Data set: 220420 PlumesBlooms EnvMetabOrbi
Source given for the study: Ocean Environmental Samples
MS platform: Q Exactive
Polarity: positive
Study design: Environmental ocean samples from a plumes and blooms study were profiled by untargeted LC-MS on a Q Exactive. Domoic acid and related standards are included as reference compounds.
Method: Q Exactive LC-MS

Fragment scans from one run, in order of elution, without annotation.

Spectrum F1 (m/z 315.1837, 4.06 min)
93.070[0.07]
95.049[0.05]
100.076[0.09]
105.070[0.06]
107.086[0.06]
109.065[0.06]
119.086[0.06]
131.086[0.05]
133.101[0.06]
135.080[0.05]
145.101[0.06]
147.081[0.05]
149.060[0.04]
149.097[0.05]
159.081[0.06]
163.076[0.06]
163.112[0.05]
165.091[0.04]
167.071[0.05]
173.096[0.06]
177.091[0.07]
191.070[0.06]
191.107[0.06]
205.086[0.08]
219.101[0.08]
220.170[0.06]
233.117[0.05]
237.075[0.05]
261.196[0.06]
279.123[0.05]
279.207[0.13]
280.124[0.09]
283.106[0.06]
297.174[0.11]
298.131[0.13]
315.184[1.00]

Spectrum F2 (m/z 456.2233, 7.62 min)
81.070[0.38]
95.049[0.36]
95.086[0.37]
104.107[1.00]
105.070[0.37]
107.086[0.47]
109.065[0.42]
119.086[0.41]
133.101[0.36]
135.080[0.42]
177.091[0.36]
184.073[0.86]
241.124[0.53]
259.133[0.38]
283.133[0.52]
287.128[0.40]
301.144[0.51]
311.128[0.52]
315.159[0.45]
329.138[0.57]
329.175[0.37]
343.154[0.55]
343.191[0.42]
347.149[0.53]
361.165[0.80]
375.184[0.40]
379.176[0.50]
389.159[0.78]
389.198[0.50]
393.192[0.43]
403.167[0.37]
403.219[0.40]
407.170[0.92]
421.181[0.91]
421.227[0.39]
439.199[0.47]

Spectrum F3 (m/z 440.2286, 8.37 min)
93.070[0.40]
95.049[0.35]
95.086[0.35]
105.070[0.35]
107.085[0.38]
109.065[0.40]
109.101[0.35]
119.086[0.42]
121.101[0.35]
145.101[0.42]
147.081[0.37]
149.096[0.38]
159.117[0.40]
161.097[0.40]
173.096[0.39]
184.073[0.63]
187.112[0.37]
243.138[0.36]
267.138[0.36]
285.149[0.52]
299.164[0.36]
303.160[0.37]
313.144[0.50]
317.175[0.36]
327.159[0.49]
331.154[0.48]
345.170[0.87]
355.153[0.37]
359.186[0.41]
363.181[0.48]
373.163[0.78]
373.205[0.35]
377.198[0.47]
391.175[1.00]
405.187[0.86]
423.204[0.68]

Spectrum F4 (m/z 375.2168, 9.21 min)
79.055[0.50]
81.070[0.62]
91.054[0.41]
93.070[0.68]
95.049[0.66]
95.086[0.67]
97.065[0.64]
105.070[0.63]
107.049[1.00]
107.086[0.63]
109.065[0.42]
109.101[0.49]
113.096[0.40]
119.086[0.65]
121.065[0.40]
121.101[0.43]
123.081[0.52]
125.060[0.40]
131.086[0.41]
133.101[0.44]
135.080[0.44]
137.096[0.39]
145.101[0.55]
147.081[0.42]
149.096[0.82]
155.107[0.68]
157.101[0.44]
159.080[0.40]
171.117[0.49]
187.112[0.39]
213.127[0.43]
297.149[0.50]
297.185[0.40]
343.155[0.42]
357.207[0.56]
375.217[0.69]

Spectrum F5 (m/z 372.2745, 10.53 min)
81.070[1.00]
91.054[0.35]
93.070[0.47]
95.086[0.92]
98.060[0.33]
99.080[0.31]
105.070[0.39]
107.086[0.51]
109.101[0.76]
116.071[0.31]
119.086[0.46]
121.101[0.80]
123.117[0.35]
130.050[0.57]
133.101[0.52]
135.117[0.66]
137.096[0.34]
145.101[0.38]
147.117[0.39]
149.096[0.35]
149.133[0.33]
151.112[0.32]
159.117[0.41]
161.132[0.38]
162.077[0.58]
221.133[0.36]
263.143[0.32]
273.185[0.88]
277.216[0.36]
285.124[0.79]
287.201[0.39]
291.196[0.66]
295.168[0.80]
305.213[0.72]
323.164[0.34]
323.222[0.62]

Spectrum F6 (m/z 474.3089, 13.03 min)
89.060[0.12]
91.890[0.03]
133.086[0.04]
195.123[0.05]
351.131[0.03]
369.140[0.17]
377.326[0.15]
387.152[1.00]
405.162[0.68]
410.167[0.08]
423.170[0.05]
428.174[0.03]
451.144[0.06]

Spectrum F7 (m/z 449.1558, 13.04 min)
91.054[0.05]
91.890[0.03]
91.894[0.03]
105.070[0.03]
177.000[0.04]
192.855[0.02]
267.085[0.02]
281.100[0.06]
283.114[0.03]
355.064[0.04]
363.071[0.08]
365.086[0.07]
367.102[0.03]
369.297[0.13]
381.082[0.09]
383.098[0.38]
385.113[0.23]
403.124[1.00]
408.129[0.15]
421.134[0.51]
426.140[0.57]
444.151[0.10]
449.160[0.04]

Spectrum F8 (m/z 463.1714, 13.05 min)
91.054[0.04]
145.101[0.03]
189.036[0.03]
203.051[0.05]
236.909[0.03]
248.901[0.03]
295.117[0.03]
313.351[0.04]
377.084[0.06]
379.101[0.08]
383.097[0.03]
395.097[0.11]
397.114[0.33]
399.128[0.11]
417.139[0.74]
422.146[0.17]
435.151[0.43]
440.155[1.00]
458.169[0.15]
463.171[0.07]
